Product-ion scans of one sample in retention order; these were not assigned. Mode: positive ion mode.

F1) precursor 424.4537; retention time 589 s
100.114, 8; 184.995, 8; 190.018, 8; 195.129, 12; 200.197, 15; 286.985, 7; 357.162, 8; 380.037, 9; 380.113, 7; 381.280, 10; 422.220, 10; 422.253, 8; 422.833, 7; 424.450, 100

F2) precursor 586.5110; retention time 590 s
89.059, 13; 139.112, 14; 226.948, 14; 283.264, 45; 305.247, 52; 306.260, 18; 311.295, 25; 368.954, 32; 394.925, 12; 494.887, 15; 582.869, 14; 583.380, 18; 583.414, 12; 586.517, 100

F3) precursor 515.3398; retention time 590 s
90.977, 92; 158.962, 44; 163.003, 44; 226.951, 56; 263.963, 41; 295.160, 47; 331.947, 100; 336.953, 44; 397.277, 51; 399.938, 74; 427.225, 67; 498.994, 56; 512.537, 38; 513.292, 60

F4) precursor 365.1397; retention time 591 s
90.977, 19; 158.964, 9; 162.994, 3; 195.110, 3; 223.092, 3; 226.950, 19; 230.950, 4; 231.065, 3; 243.101, 4; 295.080, 3; 305.076, 3; 323.194, 3; 363.143, 3; 365.135, 100

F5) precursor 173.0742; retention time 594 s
86.082, 4; 106.070, 4; 126.128, 9; 127.109, 4; 130.059, 12; 132.079, 6; 145.074, 6; 158.068, 6; 173.078, 100

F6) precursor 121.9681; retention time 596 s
121.090, 6; 121.967, 100; 122.071, 9; 122.100, 60

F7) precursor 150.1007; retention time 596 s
91.054, 4; 93.045, 4; 108.038, 6; 109.076, 3; 122.071, 4; 122.086, 5; 132.076, 6; 133.081, 9; 150.102, 100

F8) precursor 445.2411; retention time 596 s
113.063, 6; 147.019, 6; 195.972, 18; 233.028, 6; 235.960, 6; 255.063, 6; 331.948, 6; 332.958, 6; 399.230, 12; 442.216, 7; 443.177, 7; 443.237, 14; 443.331, 70; 445.240, 100

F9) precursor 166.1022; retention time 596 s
83.059, 3; 84.043, 6; 107.062, 3; 124.062, 3; 124.087, 92; 125.071, 5; 135.091, 2; 136.099, 2; 138.100, 2; 148.089, 3; 149.068, 2; 150.066, 2; 151.019, 2; 166.099, 100

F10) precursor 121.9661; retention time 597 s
83.059, 11; 121.966, 100

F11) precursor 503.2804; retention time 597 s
147.953, 9; 168.040, 9; 191.024, 10; 203.103, 8; 255.090, 10; 303.147, 9; 359.110, 9; 433.006, 9; 457.285, 21; 473.573, 9; 487.139, 13; 501.367, 15; 501.480, 10; 503.284, 100

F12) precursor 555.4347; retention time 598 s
87.044, 29; 134.040, 9; 177.120, 13; 195.968, 9; 273.180, 27; 327.228, 21; 328.236, 17; 352.895, 11; 552.636, 12; 553.293, 12; 553.345, 76; 553.462, 16; 553.851, 28; 555.434, 100

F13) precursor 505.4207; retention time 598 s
104.009, 7; 133.106, 8; 204.982, 7; 233.072, 8; 268.973, 7; 329.160, 11; 333.270, 7; 341.017, 7; 349.209, 7; 372.192, 9; 502.320, 10; 502.389, 10; 503.281, 100; 505.424, 50

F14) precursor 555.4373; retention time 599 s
87.044, 9; 264.269, 4; 273.180, 23; 274.184, 5; 301.213, 4; 327.227, 28; 328.233, 5; 343.114, 4; 530.345, 4; 534.535, 3; 552.646, 7; 553.341, 29; 553.853, 6; 555.433, 100

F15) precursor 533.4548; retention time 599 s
90.977, 11; 143.105, 7; 226.953, 36; 229.104, 8; 233.184, 6; 263.955, 8; 282.281, 10; 289.110, 7; 341.228, 7; 405.185, 6; 531.315, 24; 531.385, 17; 531.473, 16; 533.449, 100

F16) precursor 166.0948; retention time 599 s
81.043, 1; 83.061, 5; 84.043, 6; 122.082, 1; 123.093, 3; 123.118, 3; 124.087, 100; 125.072, 8; 148.091, 7; 151.018, 1; 166.098, 95

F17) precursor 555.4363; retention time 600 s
87.043, 4; 158.967, 2; 191.011, 2; 226.953, 2; 273.180, 22; 274.180, 4; 327.226, 43; 328.230, 6; 552.635, 3; 553.277, 2; 553.345, 6; 553.389, 3; 553.849, 5; 555.438, 100

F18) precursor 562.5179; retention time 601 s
217.830, 7; 278.243, 6; 299.295, 6; 457.276, 7; 515.321, 16; 559.387, 52; 559.459, 38; 559.520, 47; 559.866, 10; 560.338, 6; 560.379, 21; 560.470, 22; 560.517, 26; 562.516, 100

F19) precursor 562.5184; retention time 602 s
123.073, 3; 123.125, 4; 184.114, 3; 277.219, 5; 338.093, 3; 515.315, 6; 559.381, 20; 559.471, 39; 559.514, 25; 559.864, 5; 560.384, 14; 560.471, 38; 560.518, 16; 562.516, 100

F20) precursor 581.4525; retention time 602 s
87.042, 7; 125.863, 6; 163.073, 5; 167.099, 5; 195.975, 7; 279.152, 6; 299.194, 30; 300.204, 7; 327.228, 61; 328.235, 9; 515.246, 5; 579.281, 6; 579.335, 7; 581.447, 100

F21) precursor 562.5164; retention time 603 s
158.966, 5; 201.073, 5; 201.163, 5; 264.250, 7; 267.097, 7; 515.320, 17; 559.388, 47; 559.474, 30; 559.514, 25; 559.864, 16; 560.383, 41; 560.474, 22; 560.512, 15; 562.517, 100

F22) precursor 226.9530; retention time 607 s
90.977, 100; 102.076, 5; 119.976, 3; 158.964, 43; 171.094, 4; 199.995, 3; 225.109, 4

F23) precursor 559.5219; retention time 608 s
87.043, 6; 158.965, 15; 200.974, 5; 226.945, 7; 251.131, 6; 300.288, 6; 348.796, 7; 352.891, 7; 361.337, 11; 440.873, 6; 515.316, 8; 557.308, 6; 557.487, 8; 559.522, 100

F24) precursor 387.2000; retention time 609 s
80.947, 14; 96.907, 9; 168.040, 14; 173.995, 11; 178.100, 9; 190.065, 11; 216.926, 12; 222.981, 10; 283.153, 23; 341.192, 32; 385.179, 23; 385.251, 23; 385.290, 23; 387.200, 100

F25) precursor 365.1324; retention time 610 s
89.061, 3; 90.977, 19; 93.989, 4; 105.006, 3; 158.965, 9; 195.957, 3; 226.916, 4; 226.954, 24; 227.958, 3; 237.109, 3; 279.855, 4; 363.175, 6; 363.296, 4; 365.137, 100

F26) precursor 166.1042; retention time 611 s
81.041, 2; 82.025, 5; 83.060, 4; 84.043, 3; 107.061, 2; 108.047, 2; 109.077, 2; 124.087, 100; 125.075, 6; 125.094, 5; 126.064, 3; 148.085, 9; 150.077, 4; 163.797, 3

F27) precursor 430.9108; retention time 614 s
90.978, 39; 101.070, 7; 121.028, 6; 158.963, 40; 170.032, 12; 226.951, 100; 227.955, 9; 294.932, 6; 339.145, 8; 428.265, 8; 428.306, 28; 428.357, 7; 429.304, 27; 429.368, 8

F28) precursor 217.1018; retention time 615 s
80.946, 11; 82.946, 3; 90.978, 5; 133.089, 4; 135.064, 3; 160.082, 4; 161.069, 3; 176.113, 5; 189.117, 4; 217.105, 100

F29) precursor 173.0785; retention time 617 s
104.008, 4; 118.042, 5; 130.060, 26; 157.089, 5; 173.077, 100

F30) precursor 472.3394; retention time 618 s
90.979, 35; 106.964, 35; 158.967, 59; 170.030, 33; 172.967, 38; 191.894, 36; 195.976, 39; 209.080, 43; 234.021, 52; 337.101, 38; 362.998, 35; 469.366, 51; 470.249, 37; 472.334, 100

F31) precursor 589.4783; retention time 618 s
158.962, 5; 195.970, 8; 206.959, 4; 252.962, 8; 263.944, 4; 283.279, 5; 303.947, 5; 337.117, 6; 472.907, 5; 519.288, 6; 587.410, 8; 587.454, 5; 587.546, 100; 589.482, 19

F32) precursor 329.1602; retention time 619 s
90.977, 39; 139.082, 11; 158.961, 33; 176.085, 9; 190.896, 8; 195.967, 18; 197.084, 11; 207.126, 20; 240.946, 9; 255.118, 9; 283.154, 20; 304.978, 9; 327.135, 8; 329.156, 100

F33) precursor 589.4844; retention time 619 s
128.061, 6; 151.151, 5; 226.943, 5; 260.969, 5; 263.953, 6; 307.262, 8; 377.349, 8; 386.979, 6; 389.907, 5; 394.201, 5; 465.242, 5; 587.449, 7; 587.548, 100; 589.479, 23

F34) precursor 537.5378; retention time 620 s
123.042, 12; 215.997, 9; 281.293, 38; 282.277, 100; 298.016, 9; 299.251, 14; 299.308, 14; 300.311, 10; 463.519, 9; 466.090, 10; 534.569, 12; 535.232, 9; 535.293, 14; 537.532, 78

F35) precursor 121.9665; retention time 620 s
105.046, 6; 121.966, 100

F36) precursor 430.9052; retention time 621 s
90.978, 27; 93.897, 8; 99.083, 6; 101.072, 9; 158.965, 10; 170.039, 7; 189.021, 9; 213.984, 8; 226.953, 100; 303.953, 7; 428.314, 23; 429.198, 12; 429.284, 51; 429.315, 29

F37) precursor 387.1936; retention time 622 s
105.008, 15; 168.039, 17; 169.034, 13; 190.018, 21; 198.090, 14; 215.860, 14; 216.913, 19; 218.921, 16; 255.126, 14; 283.160, 17; 331.017, 13; 341.189, 27; 385.187, 28; 385.261, 100

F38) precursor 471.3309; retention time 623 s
103.013, 4; 191.030, 4; 217.942, 4; 259.003, 4; 264.165, 4; 281.136, 5; 307.984, 4; 337.086, 6; 403.148, 4; 407.393, 5; 427.267, 5; 469.221, 7; 469.382, 7; 471.330, 100

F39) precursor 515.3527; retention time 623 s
124.097, 6; 190.021, 6; 195.967, 6; 197.067, 6; 226.950, 9; 230.930, 6; 263.955, 8; 310.922, 8; 390.404, 9; 399.945, 8; 513.255, 12; 513.410, 7; 513.498, 13; 515.355, 100

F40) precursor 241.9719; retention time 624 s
90.978, 94; 107.966, 86; 123.078, 71; 132.081, 83; 152.958, 100; 174.939, 83; 175.959, 86; 176.114, 63; 184.888, 77; 195.972, 91; 201.075, 94; 213.128, 89; 213.977, 94; 238.888, 71

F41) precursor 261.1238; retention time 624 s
80.948, 36; 90.976, 100; 104.991, 27; 126.031, 44; 139.058, 36; 154.047, 33; 158.952, 51; 161.085, 37; 162.089, 29; 164.084, 34; 175.100, 26; 201.115, 56; 203.156, 34; 226.938, 46

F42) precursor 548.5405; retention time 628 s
124.083, 28; 181.161, 26; 236.115, 36; 242.920, 26; 252.270, 30; 264.267, 100; 276.170, 26; 282.281, 45; 283.284, 36; 298.349, 42; 345.236, 37; 379.162, 30; 545.379, 34; 548.535, 54

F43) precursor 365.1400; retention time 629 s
90.035, 2; 90.978, 28; 158.965, 10; 159.969, 4; 207.109, 2; 211.986, 3; 226.882, 2; 226.954, 22; 227.956, 3; 307.151, 4; 318.970, 3; 347.231, 2; 363.173, 3; 365.137, 100

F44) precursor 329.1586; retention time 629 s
82.946, 6; 90.977, 28; 148.084, 6; 149.063, 6; 158.965, 11; 161.107, 6; 183.072, 13; 208.131, 7; 283.155, 10; 289.142, 6; 293.121, 8; 311.117, 7; 327.386, 6; 329.158, 100

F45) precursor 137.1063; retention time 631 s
84.046, 8; 119.054, 6; 122.083, 7; 137.105, 100

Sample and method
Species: Homo sapiens
Mass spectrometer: impact
Sample: clinical group: healthy; extract: ethanol-water (9:1); method: C18 reverse phase, ESI positive, Maxis Impact HD; time: day 2; material: feces
Project: Malawi Legume Study
